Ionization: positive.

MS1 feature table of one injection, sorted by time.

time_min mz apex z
13.16 313.912 1.1e1 -
13.16 101.506 7.1e0 -
13.16 101.966 3.0e0 -
13.17 243.885 3.0e1 -
13.17 149.021 4.1e0 -
13.18 258.891 6.1e0 -
13.19 140.954 9.4e0 -
13.19 418.240 5.1e0 -
13.20 117.963 1.1e1 -
13.20 108.024 5.1e0 -
13.20 102.009 4.1e0 -
13.20 102.508 4.1e0 -
13.21 102.030 4.9e0 -
13.22 142.988 1.7e1 -
13.24 337.275 3.3e1 -
13.24 101.505 1.1e1 -
13.25 165.986 2.0e1 -
13.26 130.966 9.1e0 -
13.27 115.965 2.4e1 -
13.28 142.994 1.3e1 -
13.28 466.265 2.1e1 -
13.28 474.266 7.1e0 -
13.29 158.960 3.1e1 -
13.29 137.961 1.0e1 -
13.29 112.964 7.1e0 -
13.29 682.132 3.0e0 -
13.31 578.179 1.4e1 -
13.31 138.971 6.5e0 -
13.32 337.277 3.3e1 -
13.32 101.507 1.1e1 -
13.32 137.970 1.1e1 -
13.32 138.979 1.0e1 -
13.32 101.009 8.1e0 -
13.33 505.258 3.4e1 -
13.33 140.995 3.2e1 -
13.33 466.269 3.0e1 -
13.33 241.886 2.8e1 -
13.33 537.191 1.8e1 -
13.33 114.016 1.3e1 -
13.33 532.381 4.9e0 -
13.33 139.472 4.1e0 -
13.34 156.988 1.4e1 -
13.34 125.968 9.1e0 -
13.34 124.957 6.1e0 -
13.34 448.244 1.4e1 -
13.34 457.230 8.6e0 -
13.35 182.967 3.9e1 -
13.35 483.275 3.5e1 -
13.35 541.186 1.9e1 -
13.35 161.977 7.1e0 -
13.36 506.252 1.2e1 -
13.36 101.002 7.1e0 -
13.38 578.200 1.4e1 -
13.38 526.430 6.4e0 -
13.39 130.972 6.1e0 -
13.39 156.990 1.4e1 -
13.39 443.336 7.1e0 -
13.40 291.118 7.1e0 -
13.41 539.190 4.1e1 -
13.41 158.965 3.2e1 -
13.41 113.017 2.8e1 -
13.41 302.978 1.9e1 -
13.42 483.265 2.6e1 -
13.42 491.278 1.2e1 -
13.43 142.998 1.5e1 -
13.44 241.885 2.2e1 -
13.44 101.507 1.4e1 -
13.45 505.258 3.2e1 -
13.45 140.953 1.1e1 -
13.45 435.268 7.1e0 -
13.45 112.516 2.6e1 -
13.46 447.256 4.2e1 -
13.46 639.137 1.2e1 -
13.47 145.961 2.9e1 -
13.47 223.991 2.8e1 -
13.48 240.885 5.1e0 -
13.49 101.071 1.9e1 -
13.49 256.922 8.1e0 -
13.50 140.996 3.8e1 -
13.50 483.273 2.8e1 -
13.50 114.014 9.1e0 -
13.50 124.966 6.1e0 -
13.50 113.962 2.2e1 -
13.50 290.603 1.1e1 -
13.51 337.263 2.2e1 -
13.51 300.981 8.1e0 -
13.51 457.240 5.1e0 -
13.51 140.465 5.1e0 -
13.52 282.915 5.1e0 -
13.53 154.975 2.1e1 -
13.53 245.882 1.2e1 -
13.53 156.999 1.1e1 -
13.53 476.438 3.0e0 -
13.54 302.992 1.4e1 -
13.54 124.959 8.1e0 -
13.54 306.892 4.1e0 -
13.55 102.131 9.1e0 -
13.56 312.262 3.4e1 -
13.56 142.999 9.8e0 -
13.56 115.968 3.0e1 -
13.57 110.018 2.6e1 -
13.57 435.237 5.1e0 -
13.57 109.020 3.0e0 -
13.58 182.965 3.8e1 -
13.59 313.903 1.2e1 -
13.60 165.990 2.2e1 -
13.61 154.970 1.8e1 -
13.61 140.953 8.7e0 -
13.62 290.613 1.9e1 -
13.62 270.589 6.1e0 -
13.63 110.020 2.6e1 -
13.63 102.131 7.1e0 -
13.64 243.882 3.7e1 -
13.65 188.986 5.1e0 -
13.66 284.912 2.2e1 -
13.66 790.617 9.1e0 -
13.66 142.991 2.2e1 -
13.67 290.617 1.3e1 -
13.67 578.200 1.3e1 -
13.68 483.276 2.6e1 -
13.68 505.251 2.3e1 -
13.68 302.979 1.7e1 -
13.69 117.960 9.1e0 -
13.69 126.969 5.1e0 -
13.70 539.186 3.6e1 -
13.70 658.504 8.1e0 -
13.71 144.980 1.0e1 -
13.71 125.970 5.1e0 -
13.71 536.194 5.1e0 -
13.72 448.255 1.8e1 -
13.72 466.274 1.9e1 -
13.72 286.909 1.6e1 -
13.72 156.995 1.1e1 -
13.72 113.515 4.1e0 -
13.73 182.967 4.2e1 -
13.73 447.250 3.7e1 -
13.73 145.955 2.5e1 -
13.74 141.981 4.1e1 -
13.74 161.975 9.1e0 -
13.74 110.522 6.1e0 -
13.74 187.977 3.7e0 -
13.75 114.014 1.2e1 -
13.77 156.992 1.6e1 -
13.77 108.963 5.1e0 -
13.77 101.509 1.3e1 -
13.77 101.967 6.1e0 -
13.77 183.981 5.1e0 -
13.78 140.997 4.0e1 -
13.78 113.968 2.4e1 -
13.78 110.017 1.9e1 -
13.78 101.010 1.4e1 -
13.78 110.518 4.1e0 -
13.79 243.891 4.2e1 -
13.79 158.966 2.5e1 -
13.79 245.881 1.7e1 -
13.79 790.594 1.4e1 -
13.79 290.611 8.1e0 -
13.80 408.354 1.3e1 -
13.80 182.189 7.1e0 -
13.81 746.564 1.4e1 -
13.81 242.884 8.1e0 -
13.82 182.971 4.2e1 -
13.82 256.916 1.3e1 -
13.82 795.550 1.0e1 -
13.82 496.435 4.1e0 -
13.83 142.993 1.8e1 -
13.83 141.987 3.3e1 -
13.83 112.518 3.1e1 -
13.83 113.962 2.4e1 -
13.83 614.507 9.1e0 -
13.84 242.891 7.1e0 -
13.88 183.965 1.1e1 -
13.88 438.378 8.5e0 -
13.88 124.961 8.1e0 -
13.88 223.990 2.4e1 -
13.88 571.455 5.1e0 -
13.89 570.436 8.1e0 -
13.89 363.325 4.1e0 -
13.89 716.237 4.1e0 -
13.90 186.982 3.4e1 -
13.90 115.964 2.8e1 -
13.90 241.884 2.7e1 -
13.90 137.964 1.2e1 -
13.90 224.984 6.1e0 -
13.90 109.520 5.1e0 -
13.92 158.965 2.6e1 -
13.92 165.985 1.8e1 -
13.92 408.369 6.1e0 -
13.93 114.016 8.1e0 -
13.95 145.958 2.7e1 -
13.95 165.987 1.7e1 -
13.95 144.981 1.1e1 -
13.95 149.990 3.0e0 -
13.96 113.968 1.9e1 -
13.96 156.992 1.0e1 -
13.96 117.962 9.1e0 -
13.98 101.072 2.7e1 -
13.98 538.542 5.1e0 -
13.99 114.018 1.0e1 -
13.99 686.539 5.1e0 -
